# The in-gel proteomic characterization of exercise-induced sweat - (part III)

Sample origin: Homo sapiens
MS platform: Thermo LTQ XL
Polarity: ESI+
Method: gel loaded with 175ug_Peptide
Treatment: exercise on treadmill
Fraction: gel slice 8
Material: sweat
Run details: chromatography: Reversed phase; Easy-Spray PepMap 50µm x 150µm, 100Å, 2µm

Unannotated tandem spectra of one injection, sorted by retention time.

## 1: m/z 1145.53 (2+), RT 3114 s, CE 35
1030.73 ... 29.8
1043.23 ... 27.0
1069.88 ... 33.4
1078.28 ... 39.2
1079.08 ... 42.8
1079.86 ... 23.4
1082.90 ... 23.8
1085.80 ... 24.9
1117.99 ... 36.2
1119.21 ... 35.9
1121.83 ... 26.1
1123.40 ... 27.0
1126.30 ... 61.2
1127.22 ... 100.0
1127.84 ... 30.2
1130.34 ... 76.3
1423.13 ... 26.1
1720.75 ... 34.8

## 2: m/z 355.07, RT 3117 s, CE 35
266.99 ... 100.0
285.04 ... 10.9
310.97 ... 4.6
313.77 ... 3.9
327.04 ... 4.1
336.14 ... 5.5
336.91 ... 36.5
338.08 ... 3.3
339.03 ... 3.6
354.84 ... 5.4

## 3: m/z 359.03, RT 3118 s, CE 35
212.09 ... 5.5
264.79 ... 3.3
269.00 ... 3.6
270.05 ... 4.7
271.17 ... 3.7
303.19 ... 3.5
314.10 ... 3.4
315.09 ... 9.6
317.01 ... 4.8
317.95 ... 7.5
327.13 ... 3.8
330.30 ... 4.2
331.17 ... 3.7
338.96 ... 9.2
340.18 ... 18.3
340.99 ... 100.0
342.06 ... 9.9
359.16 ... 3.3

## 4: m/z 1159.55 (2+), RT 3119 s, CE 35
1007.33 ... 53.5
1008.54 ... 15.2
1022.92 ... 19.0
1040.49 ... 16.7
1043.81 ... 23.6
1083.79 ... 21.1
1093.23 ... 49.7
1115.54 ... 17.4
1136.84 ... 75.7
1138.71 ... 29.9
1141.02 ... 66.7
1141.99 ... 100.0
1142.66 ... 19.5
1264.81 ... 25.0
1310.45 ... 16.3
1412.96 ... 16.0
1720.77 ... 49.2
1721.79 ... 20.3

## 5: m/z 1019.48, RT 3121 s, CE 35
829.65 ... 15.5
845.42 ... 30.3
847.29 ... 43.3
873.41 ... 40.1
883.08 ... 41.3
891.47 ... 25.2
904.32 ... 18.8
906.37 ... 16.4
959.48 ... 21.1
972.72 ... 24.9
983.44 ... 21.8
984.08 ... 19.3
988.12 ... 36.0
991.43 ... 23.0
992.48 ... 20.1
999.11 ... 29.8
1000.63 ... 64.0
1001.43 ... 100.0

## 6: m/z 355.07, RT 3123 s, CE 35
266.96 ... 100.0
285.08 ... 12.1
311.09 ... 3.9
327.20 ... 3.5
335.08 ... 4.7
336.11 ... 4.2
337.00 ... 35.7
338.12 ... 3.1
339.10 ... 4.7

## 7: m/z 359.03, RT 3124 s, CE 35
213.11 ... 3.3
269.09 ... 8.4
270.12 ... 5.1
313.10 ... 4.5
314.26 ... 3.4
315.17 ... 7.8
317.00 ... 5.2
317.90 ... 6.8
323.06 ... 6.6
326.96 ... 4.8
328.09 ... 3.4
330.07 ... 3.3
331.19 ... 7.0
339.05 ... 9.7
340.31 ... 19.4
341.04 ... 100.0
342.15 ... 12.2
358.73 ... 8.8

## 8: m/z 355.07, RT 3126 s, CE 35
267.08 ... 100.0
284.91 ... 10.7
326.63 ... 3.2
335.16 ... 3.4
336.93 ... 32.2
339.10 ... 4.6
354.80 ... 6.5

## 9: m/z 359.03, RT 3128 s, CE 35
212.10 ... 6.9
213.15 ... 4.2
265.05 ... 4.3
269.17 ... 4.4
270.12 ... 7.6
286.69 ... 4.2
313.19 ... 6.0
314.60 ... 5.4
317.31 ... 5.1
318.02 ... 6.1
323.13 ... 8.9
330.19 ... 4.0
331.10 ... 5.9
339.03 ... 8.3
340.35 ... 15.8
341.02 ... 100.0
342.05 ... 6.5
359.01 ... 4.1

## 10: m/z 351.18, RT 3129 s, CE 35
265.20 ... 7.6
269.08 ... 4.8
270.97 ... 5.8
305.08 ... 4.2
307.01 ... 7.3
309.93 ... 10.8
315.03 ... 5.8
323.23 ... 4.2
330.98 ... 7.2
333.01 ... 100.0
334.01 ... 6.3
350.93 ... 4.9

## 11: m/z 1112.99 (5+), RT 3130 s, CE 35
959.46 ... 40.8
998.51 ... 27.1
1004.51 ... 29.4
1053.48 ... 40.6
1075.88 ... 27.5
1085.90 ... 29.0
1090.03 ... 32.0
1094.63 ... 32.0
1096.52 ... 34.9
1171.76 ... 41.9
1196.94 ... 34.5
1201.76 ... 31.7
1221.16 ... 36.9
1225.03 ... 100.0
1251.57 ... 27.8
1252.61 ... 46.4
1278.12 ... 28.2
1437.48 ... 43.6

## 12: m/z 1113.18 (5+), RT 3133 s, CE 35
845.74 ... 28.0
998.10 ... 45.1
1053.04 ... 52.0
1053.83 ... 57.0
1092.90 ... 44.6
1094.19 ... 47.6
1094.97 ... 28.1
1171.54 ... 44.4
1224.59 ... 100.0
1225.39 ... 69.5
1251.27 ... 49.3
1282.03 ... 70.0
1289.26 ... 28.9
1291.72 ... 29.0
1332.17 ... 48.6
1343.40 ... 42.3
1437.48 ... 87.8
1438.58 ... 37.5
